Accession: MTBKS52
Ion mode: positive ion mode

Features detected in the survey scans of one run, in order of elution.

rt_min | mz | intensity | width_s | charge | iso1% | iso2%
4.02 | 110.016 | 1.2e1 | 3 | - | - | -
4.05 | 597.143 | 1.6e1 | 4 | - | - | -
4.06 | 1694.430 | 5.2e1 | 3 | - | - | -
4.06 | 664.056 | 4.7e1 | 2 | - | - | -
4.06 | 592.103 | 3.9e1 | 3 | - | - | -
4.07 | 618.047 | 5.7e1 | 3 | - | - | -
4.07 | 1151.254 | 4.9e1 | 4 | - | - | -
4.08 | 1295.177 | 3.9e1 | 2 | - | - | -
4.09 | 1070.108 | 1.7e1 | 4 | - | - | -
4.09 | 733.059 | 1.7e1 | 3 | - | - | -
4.09 | 110.018 | 9.1e0 | 4 | - | - | -
4.11 | 471.096 | 1.8e1 | 4 | - | - | -
4.12 | 448.099 | 5.9e1 | 3 | - | - | -
4.13 | 112.014 | 1.3e1 | 7 | - | - | -
4.14 | 151.039 | 3.6e1 | 3 | - | - | -
4.15 | 158.001 | 1.5e1 | 8 | - | - | -
4.15 | 331.543 | 1.4e1 | 3 | - | - | -
4.16 | 100.510 | 8.1e0 | 5 | - | - | -
4.17 | 330.548 | 2.4e1 | 4 | 2 | 33 | -
4.17 | 1151.258 | 1.4e1 | 4 | - | - | -
4.17 | 591.589 | 1.2e1 | 3 | - | - | -
4.18 | 593.130 | 1.6e1 | 6 | - | - | -
4.19 | 130.963 | 3.8e1 | 4 | - | - | -
4.19 | 182.978 | 1.0e1 | 7 | - | - | -
4.20 | 181.049 | 4.9e1 | 3 | - | - | -
4.23 | 110.016 | 1.3e1 | 5 | - | - | -
4.23 | 634.224 | 1.2e1 | 3 | - | - | -
4.24 | 159.958 | 1.1e1 | 9 | - | - | -
4.25 | 757.194 | 9.1e0 | 3 | - | - | -
4.26 | 128.949 | 4.1e1 | 21 | - | - | -
4.26 | 157.999 | 2.0e1 | 9 | - | - | -
4.27 | 141.959 | 2.8e1 | 3 | - | - | -
4.28 | 650.077 | 3.8e1 | 3 | - | - | -
4.28 | 533.146 | 1.7e1 | 4 | - | - | -
4.29 | 647.076 | 1.1e1 | 2 | - | - | -
4.31 | 325.036 | 1.8e1 | 4 | - | - | -
4.31 | 100.506 | 9.1e0 | 11 | - | - | -
4.33 | 113.963 | 5.5e1 | 19 | - | - | -
4.36 | 115.966 | 1.4e1 | 7 | - | - | -
4.36 | 111.983 | 1.2e1 | 3 | - | - | -
4.36 | 141.956 | 3.3e1 | 8 | - | - | -
4.36 | 110.014 | 1.2e1 | 10 | - | - | -
4.38 | 596.162 | 6.4e1 | 5 | - | - | -
4.38 | 110.020 | 1.9e1 | 2 | - | - | -
4.39 | 179.067 | 4.9e1 | 4 | - | - | -
4.39 | 105.031 | 2.5e1 | 3 | - | - | -
4.40 | 779.166 | 5.0e1 | 3 | - | - | -
4.41 | 1249.338 | 7.1e0 | 4 | - | - | -
4.42 | 819.179 | 5.5e1 | 3 | - | - | -
4.42 | 809.175 | 4.4e1 | 3 | - | - | -
4.42 | 1464.257 | 2.4e1 | 4 | - | - | -
4.42 | 516.034 | 9.6e0 | 4 | - | - | -
4.43 | 648.145 | 3.3e1 | 3 | - | - | -
4.43 | 559.046 | 2.9e1 | 3 | - | - | -
4.43 | 658.157 | 9.1e0 | 4 | - | - | -
4.44 | 842.128 | 2.0e1 | 3 | - | - | -
4.44 | 825.154 | 1.1e1 | 4 | - | - | -
4.45 | 145.927 | 1.2e1 | 6 | - | - | -
4.46 | 154.982 | 9.1e0 | 4 | - | - | -
4.46 | 158.001 | 1.6e1 | 9 | - | - | -
4.47 | 593.137 | 1.6e1 | 11 | - | - | -
4.47 | 155.033 | 1.1e1 | 5 | - | - | -
4.48 | 114.970 | 1.1e1 | 3 | - | - | -
4.52 | 483.241 | 3.9e1 | 3 | - | - | -
4.52 | 736.732 | 1.1e1 | 4 | 3 | 200 | -
4.53 | 653.120 | 6.2e1 | 3 | - | - | -
4.53 | 102.012 | 9.1e0 | 6 | - | - | -
4.53 | 235.172 | 7.1e0 | 4 | - | - | -
4.54 | 596.162 | 3.7e1 | 5 | - | - | -
4.54 | 186.955 | 3.5e1 | 7 | - | - | -
4.54 | 114.963 | 8.1e0 | 3 | - | - | -
4.56 | 141.958 | 3.4e1 | 10 | - | - | -
4.57 | 110.018 | 1.4e1 | 5 | - | - | -
4.57 | 147.043 | 9.4e0 | 4 | - | - | -
4.57 | 159.962 | 9.1e0 | 3 | - | - | -
4.60 | 100.508 | 1.2e1 | 17 | - | - | -
4.60 | 115.965 | 1.1e1 | 5 | - | - | -
4.62 | 110.013 | 1.4e1 | 4 | - | - | -
4.62 | 378.091 | 8.1e0 | 4 | - | - | -
4.63 | 113.963 | 5.3e1 | 7 | - | - | -
4.63 | 158.003 | 1.5e1 | 5 | - | - | -
4.64 | 159.973 | 1.2e1 | 5 | - | - | -
4.65 | 593.144 | 5.3e1 | 6 | - | - | -
4.66 | 543.169 | 4.9e1 | 3 | - | - | -
4.66 | 359.138 | 2.4e1 | 3 | - | - | -
4.67 | 595.153 | 4.4e1 | 12 | - | - | -
4.67 | 112.012 | 1.6e1 | 12 | - | - | -
4.68 | 566.253 | 1.8e1 | 4 | - | - | -
4.68 | 788.198 | 1.6e1 | 5 | - | - | -
4.69 | 540.236 | 2.1e1 | 5 | - | - | -
4.70 | 114.963 | 1.2e1 | 6 | - | - | -
4.71 | 157.998 | 1.8e1 | 5 | - | - | -
4.71 | 154.991 | 1.2e1 | 5 | - | - | -
4.72 | 596.162 | 1.3e1 | 5 | - | - | -
4.74 | 831.226 | 1.6e1 | 4 | - | - | -
4.74 | 111.016 | 4.1e1 | 32 | - | - | -
4.76 | 479.114 | 3.2e1 | 3 | - | - | -
4.77 | 115.963 | 1.3e1 | 4 | - | - | -
4.79 | 787.187 | 1.3e1 | 4 | - | - | -
4.79 | 141.959 | 3.2e1 | 6 | - | - | -
4.79 | 117.933 | 1.2e1 | 5 | - | - | -
4.80 | 186.955 | 3.8e1 | 11 | - | - | -
4.80 | 110.016 | 1.4e1 | 12 | - | - | -
4.83 | 113.961 | 5.8e1 | 11 | - | - | -
4.83 | 130.962 | 5.0e1 | 4 | - | - | -
4.83 | 207.065 | 2.9e1 | 3 | - | - | -
4.83 | 596.155 | 1.3e1 | 4 | - | - | -
4.85 | 757.988 | 9.1e0 | 2 | - | - | -
4.85 | 855.133 | 6.7e1 | 4 | - | - | -
4.85 | 147.043 | 3.6e1 | 2 | - | - | -
4.85 | 839.143 | 2.1e1 | 3 | - | - | -
4.86 | 428.060 | 2.9e1 | 4 | - | - | -
4.86 | 763.173 | 2.6e1 | 2 | - | - | -
4.86 | 798.170 | 2.4e1 | 4 | - | - | -
4.86 | 115.962 | 1.1e1 | 6 | - | - | -
4.86 | 100.505 | 9.1e0 | 5 | - | - | -
4.86 | 814.170 | 8.1e0 | 4 | - | - | -
4.87 | 1625.312 | 2.9e1 | 2 | - | - | -
4.87 | 413.052 | 1.9e1 | 4 | - | - | -
4.88 | 401.138 | 1.5e1 | 2 | - | - | -
4.88 | 705.073 | 1.1e1 | 2 | - | - | -
4.88 | 330.061 | 1.0e1 | 4 | - | - | -
4.89 | 1594.313 | 2.3e1 | 3 | 1 | 96 | -
4.89 | 169.969 | 9.6e0 | 3 | - | - | -
4.89 | 870.096 | 9.1e0 | 4 | - | - | -
4.90 | 648.069 | 3.0e1 | 3 | - | - | -
4.91 | 385.123 | 4.0e1 | 2 | - | - | -
4.91 | 171.992 | 1.2e1 | 3 | - | - | -
4.92 | 347.067 | 5.8e1 | 5 | - | - | -
4.92 | 141.961 | 3.4e1 | 5 | - | - | -
4.92 | 112.960 | 9.9e0 | 4 | - | - | -
4.94 | 156.964 | 1.3e1 | 7 | - | - | -
4.94 | 117.933 | 1.3e1 | 6 | - | - | -
4.94 | 578.134 | 1.0e1 | 7 | - | - | -
4.95 | 789.147 | 1.3e1 | 3 | - | - | -
4.96 | 717.184 | 1.5e1 | 4 | - | - | -
4.96 | 114.972 | 9.8e0 | 12 | - | - | -
4.97 | 355.119 | 2.3e1 | 3 | - | - | -
4.97 | 567.157 | 1.9e1 | 4 | - | - | -
4.97 | 145.929 | 1.8e1 | 4 | - | - | -
4.97 | 112.955 | 1.6e1 | 6 | - | - | -
4.97 | 273.157 | 1.6e1 | 4 | - | - | -
4.97 | 169.977 | 1.4e1 | 7 | - | - | -
4.98 | 112.010 | 1.9e1 | 3 | - | - | -
4.98 | 115.961 | 1.3e1 | 7 | - | - | -
4.99 | 182.185 | 3.6e1 | 2 | - | - | -
5.00 | 347.075 | 3.2e1 | 5 | - | - | -
5.00 | 130.002 | 9.9e0 | 7 | - | - | -
5.01 | 128.951 | 5.8e1 | 27 | - | - | -
5.01 | 189.082 | 9.1e0 | 4 | - | - | -
5.01 | 671.181 | 4.9e1 | 5 | - | - | -
5.01 | 111.981 | 2.0e1 | 6 | - | - | -
5.01 | 100.507 | 1.2e1 | 12 | - | - | -
5.02 | 510.228 | 2.0e1 | 3 | - | - | -
5.03 | 209.148 | 1.1e1 | 5 | - | - | -
5.04 | 141.955 | 4.0e1 | 7 | - | - | -
5.04 | 595.158 | 2.3e1 | 10 | - | - | -
5.04 | 207.101 | 1.3e1 | 2 | - | - | -
5.05 | 493.130 | 1.8e1 | 5 | - | - | -
5.05 | 139.984 | 9.4e0 | 3 | - | - | -
5.07 | 655.165 | 4.2e1 | 4 | - | - | -
5.07 | 112.017 | 1.3e1 | 4 | - | - | -
5.08 | 141.959 | 3.6e1 | 6 | - | - | -
5.08 | 689.187 | 9.1e0 | 4 | - | - | -
5.09 | 347.076 | 5.0e1 | 3 | - | - | -
5.09 | 112.012 | 1.6e1 | 6 | - | - | -
5.10 | 594.261 | 1.5e1 | 8 | - | - | -
5.11 | 156.968 | 1.3e1 | 4 | - | - | -
5.12 | 112.957 | 1.3e1 | 4 | - | - | -
5.13 | 145.926 | 1.5e1 | 6 | - | - | -
5.13 | 100.507 | 1.0e1 | 3 | - | - | -
5.13 | 117.932 | 9.1e0 | 4 | - | - | -
5.14 | 569.178 | 4.2e1 | 5 | - | - | -
5.14 | 186.952 | 3.8e1 | 5 | - | - | -
5.14 | 112.017 | 1.5e1 | 4 | - | - | -
5.17 | 141.957 | 3.6e1 | 5 | - | - | -
5.18 | 159.958 | 1.4e1 | 5 | - | - | -
5.18 | 156.962 | 1.0e1 | 10 | - | - | -
5.19 | 110.014 | 2.0e1 | 21 | - | - | -
5.20 | 100.505 | 9.1e0 | 4 | - | - | -
5.21 | 158.003 | 2.1e1 | 5 | - | - | -
5.23 | 433.098 | 1.7e1 | 4 | - | - | -
5.23 | 123.041 | 1.1e1 | 3 | - | - | -
5.24 | 186.956 | 3.2e1 | 5 | - | - | -
5.25 | 263.969 | 2.1e1 | 5 | - | - | -
5.26 | 130.963 | 4.8e1 | 6 | - | - | -
5.26 | 891.166 | 2.8e1 | 3 | - | - | -
5.27 | 149.022 | 1.4e1 | 5 | - | - | -
5.27 | 857.189 | 1.0e1 | 4 | - | - | -
5.28 | 401.158 | 2.2e1 | 3 | - | - | -
5.30 | 525.120 | 2.9e1 | 5 | - | - | -
5.30 | 1040.164 | 2.8e1 | 4 | 1 | 82 | -
5.30 | 757.183 | 2.7e1 | 4 | - | - | -
5.30 | 493.784 | 2.0e1 | 3 | - | - | -
5.30 | 169.973 | 1.0e1 | 4 | - | - | -
5.31 | 861.160 | 2.5e1 | 3 | - | - | -
5.32 | 590.071 | 2.5e1 | 4 | - | - | -
5.32 | 332.075 | 1.5e1 | 3 | - | - | -
5.33 | 469.046 | 1.7e1 | 3 | - | - | -
5.34 | 186.951 | 3.4e1 | 4 | - | - | -
